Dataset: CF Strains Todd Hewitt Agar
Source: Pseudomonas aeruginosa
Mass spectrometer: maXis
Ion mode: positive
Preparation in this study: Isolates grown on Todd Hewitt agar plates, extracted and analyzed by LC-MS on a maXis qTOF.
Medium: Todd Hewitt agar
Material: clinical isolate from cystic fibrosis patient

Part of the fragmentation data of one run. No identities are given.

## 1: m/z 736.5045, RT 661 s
# mass,INTENSITY
87.042,0.20
140.073,0.24
167.977,0.18
185.110,0.21
186.120,0.19
194.093,0.19
219.061,0.18
221.079,0.34
226.952,0.20
237.078,0.43
239.089,0.63
240.099,0.26
263.108,0.17
281.095,0.18
297.100,0.24
327.196,0.20
389.246,0.20
532.951,0.18
621.400,0.23
623.375,0.19
669.119,0.18
675.469,0.40
732.536,0.27
733.488,0.79
733.973,0.19
734.505,0.88
734.677,0.20
736.504,1.00

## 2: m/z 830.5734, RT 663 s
# mass,INTENSITY
87.040,0.06
157.103,0.07
175.135,0.07
178.853,0.06
200.122,0.07
203.127,0.06
205.135,0.06
258.159,0.07
261.177,0.05
270.145,0.08
277.130,0.06
306.972,0.07
334.186,0.06
350.169,0.06
354.170,0.06
417.232,0.06
417.273,0.06
487.312,0.07
522.824,0.08
532.317,0.07
561.364,0.05
677.154,0.06
703.508,0.06
718.458,0.09
768.061,0.07
770.546,0.07
828.554,0.14
830.573,1.00

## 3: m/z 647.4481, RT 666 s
# mass,INTENSITY
121.062,0.09
165.053,0.10
188.108,0.08
190.122,0.11
193.048,0.21
211.060,0.29
229.070,0.16
230.076,0.09
245.119,0.13
263.124,0.08
286.144,0.11
304.152,0.19
319.193,0.08
322.164,0.19
342.200,0.08
378.230,0.15
416.279,0.08
423.191,0.10
475.306,0.13
476.310,0.09
490.354,0.09
535.318,0.18
536.323,0.15
537.336,0.11
587.424,0.11
589.445,0.08
645.486,0.09
647.449,1.00

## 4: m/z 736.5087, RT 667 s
# mass,INTENSITY
81.033,0.24
121.099,0.21
185.998,0.20
186.141,0.22
194.079,0.21
221.082,0.28
233.911,0.19
234.145,0.33
237.078,0.41
239.091,0.89
257.097,0.53
288.942,0.23
371.206,0.23
394.272,0.24
434.149,0.26
464.902,0.20
563.358,0.24
575.501,0.21
623.383,0.23
651.491,0.22
675.483,0.25
677.462,0.20
732.506,0.25
733.487,0.27
733.885,0.24
734.485,0.60
734.537,0.31
736.500,1.00

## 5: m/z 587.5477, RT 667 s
# mass,INTENSITY
84.046,0.11
119.097,0.13
175.130,0.16
189.140,0.11
193.087,0.11
208.048,0.12
226.947,0.11
228.032,0.13
233.183,0.12
331.212,0.14
331.795,0.11
353.185,0.11
358.149,0.12
374.271,0.09
382.227,0.09
387.171,0.10
436.874,0.11
438.296,0.11
442.184,0.09
452.975,0.09
531.481,0.15
535.291,0.10
545.351,0.12
553.426,0.11
583.895,0.10
585.488,0.24
585.597,0.09
587.553,1.00

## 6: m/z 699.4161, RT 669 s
# mass,INTENSITY
85.102,0.05
117.088,0.06
157.126,0.05
171.138,0.05
174.948,0.08
175.132,0.05
210.056,0.05
215.166,0.06
216.928,0.05
217.195,0.06
226.948,0.06
233.176,0.05
257.174,0.05
258.166,0.06
267.272,0.04
311.307,0.05
313.203,0.04
327.337,0.05
371.165,0.05
371.743,0.04
409.767,0.04
441.309,0.05
615.461,0.05
639.466,0.04
659.447,0.05
675.940,0.05
697.596,0.06
699.413,1.00

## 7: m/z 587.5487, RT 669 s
# mass,INTENSITY
101.064,0.15
134.096,0.14
161.015,0.12
163.995,0.11
175.134,0.12
184.888,0.15
200.850,0.16
274.950,0.12
317.018,0.13
326.130,0.14
379.247,0.14
381.069,0.12
384.335,0.11
385.178,0.12
400.659,0.13
415.347,0.14
416.279,0.11
430.885,0.15
466.996,0.13
496.342,0.14
517.286,0.11
525.338,0.19
528.313,0.11
569.477,0.12
584.384,0.14
585.401,0.19
585.478,0.23
587.549,1.00

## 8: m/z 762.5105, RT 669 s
# mass,INTENSITY
101.096,0.16
117.091,0.14
133.095,0.16
157.121,0.43
177.120,0.19
186.125,0.18
195.136,0.16
200.116,0.18
201.129,0.17
206.139,0.18
206.945,0.17
215.176,0.15
228.822,0.15
232.151,0.16
258.157,0.15
264.196,0.19
283.270,0.16
318.375,0.19
336.854,0.14
432.306,0.17
468.381,0.15
546.376,0.15
595.994,0.15
597.004,0.16
696.442,0.14
759.020,0.16
760.533,0.32
762.513,1.00

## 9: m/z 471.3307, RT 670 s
# mass,INTENSITY
127.037,0.13
145.909,0.11
159.121,0.15
172.117,0.28
172.141,0.12
176.068,0.13
184.888,0.11
192.082,0.10
200.960,0.11
213.005,0.12
237.163,0.13
274.954,0.10
283.284,0.11
284.298,0.12
285.902,0.10
318.989,0.11
343.133,0.10
343.214,0.10
351.308,0.10
412.056,0.12
424.808,0.11
427.285,0.13
468.424,0.12
469.220,0.10
469.259,0.11
469.348,0.11
469.388,0.17
471.328,1.00

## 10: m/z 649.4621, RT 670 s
# mass,INTENSITY
110.096,0.03
139.074,0.03
151.076,0.03
154.083,0.03
181.095,0.03
183.067,0.04
193.049,0.04
207.136,0.04
211.058,0.04
213.075,0.14
214.075,0.03
229.073,0.04
233.175,0.04
246.114,0.03
350.152,0.05
365.195,0.05
423.192,0.05
425.220,0.05
467.174,0.03
475.301,0.06
481.256,0.03
535.322,0.07
537.337,0.13
538.341,0.04
589.437,0.03
646.488,0.03
647.446,0.43
649.462,1.00

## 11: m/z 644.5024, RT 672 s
# mass,INTENSITY
107.965,0.20
111.006,0.19
135.055,0.22
142.953,0.19
144.080,0.21
150.063,0.19
195.065,0.28
211.057,0.21
213.080,0.81
214.078,0.20
217.127,0.24
243.947,0.20
249.074,0.20
253.197,0.26
260.166,0.21
262.731,0.23
283.085,0.18
345.153,0.20
391.277,0.31
423.200,0.31
475.297,0.22
530.333,0.19
535.327,1.00
537.336,0.22
587.534,0.21
590.436,0.19
642.439,0.26
642.486,0.26

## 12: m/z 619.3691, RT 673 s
# mass,INTENSITY
107.967,0.18
158.963,0.20
181.086,0.14
186.123,0.16
186.910,0.18
205.056,0.22
216.934,0.20
217.051,0.14
226.956,0.15
255.065,0.17
290.143,0.14
319.316,0.25
326.245,0.15
332.987,0.18
333.190,0.18
347.992,0.18
361.297,0.16
412.359,0.16
429.282,0.16
515.294,0.20
545.378,0.16
552.158,0.20
554.482,0.15
573.365,0.27
583.899,0.15
592.384,0.16
616.579,0.36
619.374,1.00

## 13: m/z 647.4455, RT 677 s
# mass,INTENSITY
147.048,0.05
165.057,0.09
193.051,0.05
207.132,0.09
211.058,0.38
213.078,0.14
216.918,0.05
231.085,0.11
232.090,0.05
311.070,0.07
363.174,0.06
370.791,0.05
423.196,0.09
452.713,0.06
463.294,0.06
475.297,0.26
478.316,0.06
535.321,0.26
536.323,0.10
537.336,0.09
538.352,0.06
587.422,0.20
588.434,0.06
589.432,0.06
590.452,0.06
644.498,0.06
645.484,0.11
647.444,1.00

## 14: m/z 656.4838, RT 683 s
# mass,INTENSITY
87.046,0.14
111.114,0.12
133.087,0.14
158.960,0.10
216.919,0.09
243.126,0.10
244.930,0.11
258.108,0.10
287.820,0.11
289.063,0.09
309.274,0.10
312.035,0.11
333.123,0.10
398.345,0.12
417.284,0.12
463.859,0.10
477.325,0.10
478.322,0.12
493.360,0.12
500.423,0.11
544.364,0.16
545.375,0.22
545.405,0.10
546.759,0.10
547.376,0.14
560.469,0.10
653.408,0.11
656.486,1.00

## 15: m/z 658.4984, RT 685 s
# mass,INTENSITY
225.075,0.19
249.902,0.07
255.238,0.07
277.139,0.05
284.750,0.05
285.918,0.07
411.228,0.05
417.297,0.05
419.717,0.05
427.334,0.05
430.146,0.05
432.236,0.11
435.226,0.06
487.327,0.05
508.743,0.06
544.360,0.16
545.374,0.09
546.377,0.19
546.462,0.07
547.381,0.13
555.342,0.05
572.244,0.05
601.445,0.07
602.466,0.05
655.595,0.05
656.484,0.87
656.595,0.08
658.502,1.00

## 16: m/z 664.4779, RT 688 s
# mass,INTENSITY
200.116,0.06
200.952,0.06
225.074,0.07
226.977,0.07
244.167,0.08
255.160,0.06
342.890,0.07
361.006,0.06
383.109,0.07
447.284,0.07
468.897,0.06
489.013,0.06
523.485,0.07
530.842,0.09
537.537,0.07
549.333,0.06
550.321,0.06
567.358,0.08
571.300,0.07
573.493,0.06
601.527,0.07
602.448,0.09
625.523,0.07
660.501,0.10
661.466,1.00
662.474,0.67
662.953,0.06
664.484,0.29

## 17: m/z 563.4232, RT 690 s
# mass,INTENSITY
66.040,0.14
90.976,0.18
130.156,0.14
176.066,0.16
190.930,0.12
229.100,0.12
232.910,0.14
242.846,0.14
282.276,0.23
299.362,0.13
303.358,0.13
310.311,0.26
330.977,0.13
357.143,0.13
399.216,0.14
426.190,0.12
450.304,0.13
451.294,0.13
515.317,0.33
558.195,0.14
559.509,0.25
559.652,0.12
560.440,0.12
560.515,0.20
561.321,1.00
561.405,0.22
561.513,0.20
563.425,0.77

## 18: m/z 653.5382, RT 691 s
# mass,INTENSITY
111.114,0.11
116.900,0.15
135.004,0.12
152.100,0.13
176.063,0.12
190.119,0.14
192.137,0.31
216.131,0.11
262.105,0.14
262.153,0.13
264.119,1.00
268.893,0.11
276.120,0.11
276.969,0.12
282.135,0.15
379.937,0.11
389.047,0.12
392.245,0.14
404.745,0.11
414.222,0.13
432.218,0.11
436.275,0.11
459.974,0.12
497.335,0.12
544.357,0.14
546.376,0.15
554.355,0.11
582.842,0.12

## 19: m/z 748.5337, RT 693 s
# mass,INTENSITY
158.971,0.18
206.087,0.17
238.285,0.15
253.109,0.18
254.294,0.15
311.250,0.14
312.144,0.15
312.224,0.18
340.241,0.19
382.930,0.14
386.982,0.15
392.894,0.18
404.924,0.17
424.275,0.20
551.329,0.14
576.382,0.31
619.353,0.15
663.444,0.16
667.532,0.38
669.053,0.14
688.517,0.34
689.517,0.33
702.389,0.20
703.395,0.31
704.414,0.18
745.426,0.17
745.542,0.17
748.533,1.00

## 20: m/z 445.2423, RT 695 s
# mass,INTENSITY
80.948,0.10
90.977,0.14
107.966,0.14
179.144,0.12
186.951,0.11
202.966,0.09
218.078,0.10
226.953,0.09
227.040,0.10
237.127,0.11
275.007,0.09
283.833,0.08
290.977,0.09
307.133,0.09
311.013,0.09
312.146,0.13
318.159,0.09
341.188,0.17
343.218,0.10
387.171,0.11
388.467,0.08
389.251,0.12
398.272,0.11
399.234,0.28
400.242,0.09
442.426,0.11
443.380,0.08
445.245,1.00

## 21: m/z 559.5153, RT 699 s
# mass,INTENSITY
160.029,0.15
162.050,0.15
176.067,0.13
184.979,0.12
208.895,0.15
216.923,0.33
226.955,0.12
254.077,0.22
263.101,0.16
269.247,0.12
277.172,0.14
301.209,0.19
323.105,0.14
324.930,0.12
347.805,0.15
351.161,0.13
358.150,0.12
379.202,0.14
382.998,0.14
426.265,0.15
431.118,0.17
438.347,0.13
448.995,0.13
450.289,0.12
502.350,0.12
555.401,0.13
557.432,0.29
559.516,1.00

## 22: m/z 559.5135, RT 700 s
# mass,INTENSITY
107.969,0.12
120.996,0.09
133.092,0.08
149.105,0.10
174.049,0.09
176.803,0.09
200.968,0.11
210.049,0.09
216.930,0.10
218.921,0.12
226.948,0.08
281.038,0.10
281.291,0.08
282.944,0.10
303.176,0.09
316.180,0.08
338.094,0.09
347.242,0.09
403.164,0.11
499.445,0.08
515.317,0.09
532.343,0.09
542.454,0.09
551.819,0.09
557.212,0.10
557.381,0.08
557.491,0.10
559.515,1.00

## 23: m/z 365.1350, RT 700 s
# mass,INTENSITY
85.927,0.56
148.092,0.35
158.972,0.73
159.075,0.85
162.044,0.86
165.124,0.82
176.125,0.64
182.903,0.68
183.185,0.92
190.053,1.00
213.132,0.65
216.769,0.98
299.116,0.50
300.816,0.35
322.205,0.70
324.321,0.76
334.147,0.61
363.243,0.48
363.334,0.95

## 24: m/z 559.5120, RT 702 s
# mass,INTENSITY
133.087,0.16
152.010,0.17
184.887,0.13
218.923,0.16
226.949,0.22
233.175,0.13
253.877,0.16
288.117,0.14
293.977,0.13
302.010,0.14
329.172,0.14
330.993,0.19
331.173,0.13
336.863,0.21
356.925,0.14
357.160,0.17
360.713,0.22
377.266,0.15
421.910,0.15
433.930,0.13
446.429,0.15
447.283,0.16
500.276,0.14
556.672,0.14
557.447,0.44
557.485,0.16
557.537,0.17
559.515,1.00

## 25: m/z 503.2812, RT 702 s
# mass,INTENSITY
171.062,0.09
176.064,0.09
177.063,0.09
182.968,0.10
184.890,0.13
191.063,0.11
208.893,0.13
210.049,0.09
222.784,0.08
247.113,0.11
252.871,0.14
255.228,0.11
280.345,0.10
357.188,0.10
358.173,0.10
365.026,0.09
371.149,0.15
377.049,0.09
399.230,0.13
412.264,0.08
456.358,0.10
457.278,0.27
462.999,0.08
484.388,0.10
500.343,0.08
501.359,0.11
501.421,0.09
503.282,1.00

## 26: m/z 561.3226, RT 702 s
# mass,INTENSITY
90.975,0.11
107.971,0.10
122.065,0.11
162.055,0.10
194.028,0.11
223.122,0.08
265.152,0.10
282.265,0.08
282.309,0.09
295.188,0.10
297.286,0.08
353.224,0.08
392.325,0.10
399.298,0.09
405.302,0.10
437.199,0.11
450.272,0.09
457.285,0.09
457.319,0.11
461.281,0.09
493.002,0.08
503.393,0.08
515.315,0.23
530.895,0.09
558.427,0.10
559.374,1.00
559.511,0.52
561.323,0.65

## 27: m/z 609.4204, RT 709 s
# mass,INTENSITY
151.146,0.36
157.119,0.40
229.144,0.42
261.184,0.24
291.207,0.31
311.299,0.55
326.310,0.49
369.374,0.26
371.333,0.25
374.188,0.25
417.237,0.28
476.282,0.25
489.848,0.34
537.269,0.23
554.383,0.24
564.543,0.36
570.464,0.27
575.498,0.23
583.384,0.26
588.900,0.23
606.347,0.30
606.879,0.39
606.910,0.35
607.348,0.23
607.381,0.24
607.399,0.27
607.585,0.30
609.424,1.00

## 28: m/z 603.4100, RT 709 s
# mass,INTENSITY
91.066,0.14
101.060,0.16
103.887,0.17
115.072,0.12
181.077,0.13
211.126,0.10
215.151,0.13
274.061,0.11
321.226,0.11
333.059,0.12
369.905,0.11
372.237,0.16
410.447,0.09
430.782,0.18
467.198,0.21
487.339,0.11
520.509,0.18
525.879,0.11
540.948,0.13
542.988,0.11
557.326,0.10
593.816,0.17
599.901,0.13
600.403,0.10
601.402,0.19
601.466,0.25
601.563,0.10
603.408,1.00

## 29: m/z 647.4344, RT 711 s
# mass,INTENSITY
165.100,0.07
175.101,0.06
175.130,0.06
206.140,0.06
248.191,0.06
254.282,0.06
256.156,0.07
339.238,0.07
363.686,0.09
366.215,0.05
475.924,0.05
498.481,0.08
505.237,0.06
505.898,0.07
514.993,0.05
565.010,0.07
571.526,0.06
580.385,0.05
587.446,0.12
587.533,0.06
608.422,1.00
608.501,0.06
609.429,0.30
628.437,0.08
629.484,0.08
642.221,0.05
645.495,0.08
647.432,0.25

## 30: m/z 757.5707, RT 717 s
# mass,INTENSITY
117.090,0.24
147.064,0.11
148.957,0.11
208.030,0.09
208.891,0.11
210.059,0.09
225.043,0.09
256.954,0.09
285.016,0.09
290.970,0.09
301.056,0.10
323.286,0.09
328.280,0.10
345.235,0.10
362.189,0.09
391.218,0.13
403.254,0.09
432.240,0.09
447.461,0.09
452.289,0.10
454.829,0.09
505.745,0.09
588.375,0.11
646.470,0.18
688.965,0.11
754.543,0.09
755.514,0.09
757.571,1.00

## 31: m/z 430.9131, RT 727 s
# mass,INTENSITY
107.964,0.15
135.081,0.15
140.000,0.15
158.962,1.00
161.020,0.19
161.206,0.12
162.053,0.12
182.906,0.11
201.086,0.12
213.010,0.16
213.042,0.15
226.952,0.29
228.965,0.13
229.011,0.12
243.101,0.13
265.162,0.13
311.289,0.34
319.115,0.14
327.260,0.13
366.970,0.12
371.163,0.19
383.963,0.11
389.264,0.12
392.321,0.11
402.195,0.10
427.309,0.13
428.303,0.15
429.282,0.35

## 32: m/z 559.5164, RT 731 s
# mass,INTENSITY
87.044,0.18
90.975,0.33
109.104,0.15
134.015,0.17
135.000,0.17
136.004,0.18
148.938,0.22
174.938,0.15
184.982,0.17
216.926,0.22
220.996,0.16
226.960,0.27
230.977,0.17
231.004,0.19
242.854,0.15
256.072,0.17
269.013,0.19
347.350,0.15
357.154,0.15
365.012,0.19
427.240,0.15
447.372,0.15
484.574,0.15
513.481,0.30
515.318,0.40
557.434,0.21
557.506,0.24
559.515,1.00

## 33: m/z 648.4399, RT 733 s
# mass,INTENSITY
114.896,0.37
176.065,0.38
186.129,0.39
216.925,0.66
218.924,0.36
226.952,0.76
233.912,0.48
243.945,0.34
311.924,0.41
342.217,0.34
348.969,0.35
384.200,0.39
387.144,0.32
431.795,0.34
451.027,0.38
452.781,0.37
466.349,0.37
475.282,0.33
481.269,0.34
581.352,0.32
600.771,0.35
627.635,0.35
630.986,0.56
640.414,0.39
645.494,0.48
646.505,0.61
646.621,0.51
648.435,1.00

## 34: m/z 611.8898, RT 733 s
# mass,INTENSITY
87.048,0.18
133.088,0.17
133.106,0.12
148.936,0.18
166.092,0.16
224.144,0.16
226.954,0.15
243.941,0.13
263.171,0.12
279.978,0.13
286.953,0.13
288.028,0.13
306.942,0.14
315.276,0.12
342.876,0.18
349.203,0.19
395.287,0.15
414.259,0.12
415.267,0.13
433.983,0.14
479.256,0.12
565.559,0.13
572.999,0.14
609.337,0.23
609.419,1.00
609.755,0.16
610.335,0.15
611.888,0.28

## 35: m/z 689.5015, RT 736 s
# mass,INTENSITY
131.037,0.10
135.003,0.06
162.057,0.06
211.208,0.07
237.118,0.13
243.289,0.06
302.124,0.08
307.190,0.06
311.262,0.06
332.864,0.08
341.115,0.06
345.905,0.07
347.215,0.06
422.101,0.07
465.239,0.10
485.307,0.06
505.340,0.07
533.403,0.07
534.161,0.06
549.509,0.07
575.677,0.07
577.380,0.13
578.368,0.16
644.450,0.06
679.105,0.07
686.438,0.16
687.522,0.07
689.498,1.00

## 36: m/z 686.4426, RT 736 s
# mass,INTENSITY
161.021,0.36
200.119,0.53
214.142,0.50
226.947,0.40
239.059,0.59
243.292,0.40
255.224,0.36
259.082,0.69
286.031,0.36
296.987,0.36
301.726,0.36
311.297,0.36
313.149,0.39
344.863,0.37
380.027,0.37
429.073,0.42
432.841,0.38
448.346,0.40
514.001,0.36
537.369,0.44
549.479,0.38
566.561,0.39
616.904,0.36
647.826,0.40
683.434,0.66
684.629,0.36
684.935,0.43
686.434,1.00

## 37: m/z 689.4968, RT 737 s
# mass,INTENSITY
123.118,0.05
207.099,0.07
210.094,0.06
216.937,0.06
226.947,0.07
227.882,0.06
263.018,0.06
284.147,0.06
322.207,0.05
335.145,0.06
352.975,0.07
458.270,0.06
465.242,0.10
484.194,0.06
531.003,0.07
550.494,0.07
568.899,0.06
577.370,0.16
577.412,0.06
577.420,0.06
643.434,0.06
659.401,0.06
667.453,0.05
686.444,0.15
686.522,0.08
687.430,0.07
687.601,0.07
689.499,1.00

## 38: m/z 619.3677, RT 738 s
# mass,INTENSITY
157.085,0.20
200.068,0.17
230.084,0.12
235.178,0.14
243.940,0.14
244.061,0.14
268.821,0.12
288.007,0.13
295.197,0.16
301.142,0.12
306.934,0.14
331.204,0.12
346.851,0.16
366.420,0.15
421.226,0.12
441.756,0.14
443.199,0.14
483.149,0.20
539.415,0.13
551.308,0.19
557.473,0.14
573.374,0.18
582.363,0.13
599.493,0.22
603.401,0.15
616.339,0.12
617.476,0.15
619.364,1.00

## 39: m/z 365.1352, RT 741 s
# mass,INTENSITY
90.978,0.90
126.896,0.47
143.960,0.79
158.968,0.68
162.996,0.54
172.114,0.51
175.058,0.56
184.188,0.44
189.131,0.75
226.949,0.90
265.069,1.00
268.214,0.75
349.316,0.53
363.259,0.46

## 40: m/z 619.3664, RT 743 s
# mass,INTENSITY
90.978,0.29
130.159,0.17
135.007,0.13
158.955,0.12
200.954,0.13
277.011,0.12
300.962,0.12
310.318,0.15
315.060,0.15
336.948,0.13
342.223,0.12
346.969,0.11
355.212,0.14
401.292,0.13
435.021,0.15
454.010,0.15
457.286,0.15
479.306,0.15
487.142,0.16
495.248,0.12
571.470,0.11
572.497,0.11
583.374,0.12
616.550,0.17
617.408,0.12
617.446,0.15
617.506,0.11
619.365,1.00

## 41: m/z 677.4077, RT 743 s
# mass,INTENSITY
87.044,0.20
117.092,0.13
176.065,0.15
216.921,0.14
226.946,0.16
235.128,0.15
245.012,0.20
247.204,0.15
323.171,0.12
336.923,0.17
339.156,0.15
340.072,0.12
386.153,0.12
391.996,0.12
427.158,0.17
507.359,0.15
511.195,0.14
543.294,0.14
546.459,0.13
552.213,0.12
592.993,0.13
606.199,0.13
635.221,0.16
656.432,0.13
674.584,0.18
675.299,0.16
675.433,0.13
677.406,1.00

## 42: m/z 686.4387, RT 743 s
# mass,INTENSITY
90.975,0.42
117.087,0.36
122.937,0.37
206.898,0.52
216.925,0.76
226.960,0.39
239.058,0.39
258.096,0.36
261.170,0.48
267.180,0.37
270.858,0.42
313.164,0.39
315.141,0.37
365.730,0.41
404.052,0.40
423.023,0.37
433.815,0.44
455.193,0.37
487.321,0.40
495.319,0.36
549.492,0.47
577.393,0.40
600.976,0.36
621.923,0.42
683.442,1.00
684.437,0.52
684.635,0.47
686.437,0.68

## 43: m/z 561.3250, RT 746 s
# mass,INTENSITY
135.002,0.12
136.004,0.12
137.133,0.15
150.936,0.13
161.020,0.12
162.050,0.13
203.025,0.13
226.956,0.12
269.081,0.13
272.953,0.15
273.110,0.11
282.286,0.15
289.040,0.12
294.882,0.11
295.114,0.12
310.313,0.15
314.957,0.15
358.155,0.16
367.005,0.14
507.838,0.17
515.313,0.52
517.339,0.23
517.389,0.14
550.033,0.13
557.457,0.11
559.386,0.85
559.513,1.00
561.323,0.66

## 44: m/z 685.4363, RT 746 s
# mass,INTENSITY
128.036,0.14
131.056,0.13
149.061,0.14
158.968,0.14
164.007,0.14
166.084,0.17
175.053,0.20
197.080,0.15
208.948,0.13
222.058,0.14
223.271,0.14
227.884,0.14
238.908,0.14
241.070,0.18
242.076,0.16
319.219,0.15
357.151,0.18
392.381,0.13
417.200,0.14
425.114,0.13
435.207,0.19
480.094,0.13
554.312,0.15
618.353,0.13
633.437,0.14
667.454,0.15
683.432,0.33
685.428,1.00

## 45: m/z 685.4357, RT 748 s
# mass,INTENSITY
123.025,0.21
135.003,0.16
151.083,0.18
165.007,0.15
169.049,0.27
176.067,0.30
184.888,0.18
197.074,0.20
207.952,0.21
216.931,0.16
241.068,0.30
242.078,0.17
242.288,0.19
243.946,0.28
259.081,0.18
379.921,0.19
379.999,0.24
400.254,0.17
459.275,0.17
464.217,0.15
485.420,0.16
545.322,0.16
577.367,0.46
617.529,0.16
683.435,0.38
683.551,0.19
683.601,0.17
685.434,1.00

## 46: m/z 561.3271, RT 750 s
# mass,INTENSITY
90.976,0.12
101.097,0.13
135.003,0.14
178.857,0.13
181.946,0.13
218.919,0.13
226.113,0.13
226.956,0.13
229.961,0.11
232.897,0.11
270.968,0.11
281.290,0.14
282.271,0.11
325.159,0.12
337.107,0.12
390.653,0.11
415.061,0.13
442.322,0.13
495.012,0.13
503.304,0.11
515.842,0.12
516.320,0.15
516.451,0.13
529.494,0.13
558.504,0.11
559.383,1.00
559.520,0.71
561.327,0.92

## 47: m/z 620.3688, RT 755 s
# mass,INTENSITY
156.143,0.42
164.920,0.38
175.030,0.50
198.947,0.43
200.135,0.41
200.932,0.57
216.024,0.56
216.925,0.40
218.922,0.43
226.950,0.69
246.992,0.43
254.281,0.40
271.048,0.52
287.996,0.46
299.058,0.56
302.012,0.43
316.112,0.57
329.235,0.47
355.081,0.49
451.105,0.39
526.855,0.39
531.277,0.40
559.402,0.48
585.883,0.43
617.504,0.70
617.876,0.56
618.460,0.58
620.376,1.00

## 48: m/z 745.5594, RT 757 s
# mass,INTENSITY
157.124,0.11
163.072,0.10
176.057,0.12
181.080,0.13
194.996,0.13
208.885,0.10
226.949,0.10
231.191,0.12
233.103,0.10
243.947,0.10
256.963,0.10
284.817,0.10
301.946,0.11
328.121,0.10
372.176,0.10
410.975,0.10
412.871,0.10
449.397,0.10
456.840,0.10
480.957,0.15
560.296,0.11
607.381,0.11
645.381,0.12
665.484,0.10
683.907,0.14
704.470,0.10
705.467,0.11
745.561,1.00

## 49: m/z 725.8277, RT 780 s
# mass,INTENSITY
101.102,0.07
111.115,0.07
117.088,0.06
132.108,0.07
152.015,0.07
200.117,0.07
204.154,0.07
218.926,0.07
224.163,0.06
242.944,0.07
276.151,0.06
287.194,0.07
304.157,0.06
311.716,0.06
316.696,0.07
322.203,0.08
346.228,0.06
362.919,0.06
420.885,0.13
453.858,0.08
467.374,0.07
503.190,0.06
675.283,0.08
685.332,0.07
685.436,1.00
686.438,0.63
687.316,0.06
687.441,0.18

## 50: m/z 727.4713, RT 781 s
# mass,INTENSITY
216.919,0.04
614.706,0.04
685.437,1.00
686.212,0.04
686.440,0.50
686.520,0.05
687.442,0.15
694.947,0.03
725.537,0.03
727.465,0.07

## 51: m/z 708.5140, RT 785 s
# mass,INTENSITY
113.144,0.06
194.013,0.05
286.149,0.05
480.488,0.04
482.792,0.05
495.266,0.53
496.273,0.20
497.269,0.09
497.307,0.05
551.331,1.00
552.334,0.36
552.413,0.05
553.333,0.08
605.286,0.05
606.354,0.06
607.396,0.83
607.457,0.07
607.466,0.06
608.397,0.63
608.473,0.05
608.906,0.05
609.400,0.09
663.329,0.05
663.454,0.91
664.457,0.62
665.461,0.09
705.512,0.08
708.515,0.07
